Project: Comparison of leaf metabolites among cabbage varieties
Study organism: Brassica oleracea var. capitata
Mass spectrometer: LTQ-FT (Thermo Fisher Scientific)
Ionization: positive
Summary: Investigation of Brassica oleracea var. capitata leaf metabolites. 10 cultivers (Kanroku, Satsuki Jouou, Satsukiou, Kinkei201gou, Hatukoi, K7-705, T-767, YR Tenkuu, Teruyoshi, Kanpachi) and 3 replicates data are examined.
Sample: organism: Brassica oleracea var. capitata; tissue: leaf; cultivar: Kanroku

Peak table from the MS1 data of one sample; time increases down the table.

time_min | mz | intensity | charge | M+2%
21.52 | 1118.764 | 8.7e3 | - | -
21.54 | 611.276 | 8.7e3 | - | -
21.54 | 811.439 | 7.8e3 | - | -
21.57 | 266.232 | 4.7e4 | - | -
21.57 | 467.159 | 2.8e4 | - | -
21.57 | 609.234 | 8.1e3 | - | -
21.60 | 235.183 | 4.3e4 | - | -
21.60 | 446.291 | 1.9e4 | - | -
21.60 | 235.185 | 1.1e4 | - | -
21.60 | 377.046 | 7.2e3 | - | -
21.67 | 348.163 | 2.6e4 | - | -
21.67 | 641.270 | 1.4e4 | - | -
21.67 | 249.206 | 1.2e4 | - | -
21.67 | 348.158 | 1.2e4 | - | -
21.67 | 579.268 | 7.8e3 | - | -
21.70 | 541.281 | 2.0e4 | - | -
21.70 | 199.029 | 9.6e3 | - | -
21.76 | 758.250 | 3.5e4 | - | -
21.76 | 381.035 | 2.9e4 | - | -
21.76 | 382.029 | 1.9e4 | - | -
21.76 | 198.185 | 6.8e3 | - | -
21.79 | 551.852 | 1.3e4 | - | -
21.79 | 1124.602 | 6.9e3 | - | -
21.82 | 812.419 | 1.3e4 | - | -
21.85 | 1104.703 | 9.3e3 | - | -
21.90 | 224.185 | 1.4e4 | - | -
21.90 | 1132.737 | 6.4e3 | - | -
21.93 | 1119.646 | 1.3e4 | - | -
21.96 | 1120.727 | 4.2e4 | - | -
21.96 | 818.412 | 2.7e4 | - | -
21.96 | 249.206 | 1.5e4 | - | -
21.96 | 207.159 | 6.6e3 | - | -
21.99 | 469.353 | 5.1e4 | - | -
21.99 | 1146.752 | 2.4e4 | - | -
21.99 | 308.000 | 1.5e4 | - | -
21.99 | 391.284 | 1.1e4 | - | -
21.99 | 278.045 | 7.3e3 | - | -
22.02 | 1118.645 | 1.8e4 | - | -
22.02 | 811.904 | 1.0e4 | - | -
22.05 | 540.604 | 8.3e3 | - | -
22.09 | 381.035 | 2.6e4 | - | -
22.09 | 249.206 | 1.4e4 | - | -
22.14 | 224.185 | 1.8e4 | - | -
22.14 | 199.029 | 1.1e4 | - | -
22.22 | 205.046 | 2.6e4 | - | -
22.22 | 164.018 | 1.6e4 | - | -
22.22 | 164.020 | 1.2e4 | - | -
22.22 | 818.397 | 8.1e3 | - | -
22.25 | 198.185 | 1.1e4 | - | -
22.25 | 640.286 | 9.1e3 | - | -
22.25 | 811.877 | 8.7e3 | - | -
22.28 | 470.107 | 3.4e4 | - | -
22.28 | 308.000 | 1.5e4 | - | -
22.28 | 1121.729 | 1.2e4 | - | -
22.28 | 142.097 | 1.1e4 | - | -
22.28 | 223.493 | 9.9e3 | - | -
22.28 | 579.270 | 8.6e3 | - | -
22.31 | 224.185 | 2.0e4 | - | -
22.31 | 1139.651 | 1.8e4 | 1 | -
22.31 | 1102.622 | 9.4e3 | - | -
22.39 | 267.235 | 6.4e3 | - | -
22.42 | 1118.765 | 9.9e3 | - | -
22.45 | 697.233 | 2.5e4 | - | -
22.45 | 726.359 | 2.2e4 | - | -
22.45 | 1147.757 | 1.5e4 | - | -
22.45 | 811.903 | 9.8e3 | - | -
22.49 | 223.497 | 8.2e3 | - | -
22.52 | 142.097 | 1.2e4 | - | -
22.52 | 469.339 | 8.7e3 | - | -
22.55 | 249.206 | 1.7e4 | - | -
22.55 | 377.046 | 7.0e3 | - | -
22.60 | 378.039 | 4.2e4 | 1 | -
22.60 | 382.029 | 1.9e4 | - | -
22.60 | 294.264 | 1.0e4 | - | -
22.63 | 195.087 | 1.1e4 | - | -
22.66 | 497.111 | 9.1e3 | - | -
22.66 | 378.017 | 7.3e3 | - | -
22.66 | 541.261 | 6.2e3 | - | -
22.71 | 223.497 | 1.2e4 | - | -
22.73 | 381.035 | 2.8e4 | - | -
22.73 | 495.114 | 2.0e4 | - | -
22.73 | 610.273 | 1.7e4 | - | -
22.73 | 493.117 | 1.6e4 | - | -
22.76 | 380.037 | 1.3e4 | - | -
22.76 | 607.264 | 1.3e4 | - | -
22.76 | 469.348 | 8.5e3 | - | -
22.80 | 142.097 | 1.2e4 | - | -
22.80 | 810.955 | 7.9e3 | - | -
22.83 | 1124.595 | 8.2e3 | - | -
22.86 | 411.137 | 2.0e4 | - | -
22.86 | 1495.777 | 1.7e4 | - | -
22.86 | 915.352 | 1.1e4 | - | -
22.91 | 628.202 | 4.4e4 | 1 | -
22.91 | 351.154 | 3.6e4 | - | -
22.91 | 633.169 | 2.6e4 | - | -
22.91 | 500.177 | 2.5e4 | - | -
22.91 | 324.207 | 9.0e3 | - | -
22.91 | 1123.609 | 8.5e3 | - | -
22.94 | 914.349 | 4.1e4 | - | -
22.94 | 323.130 | 3.6e4 | - | -
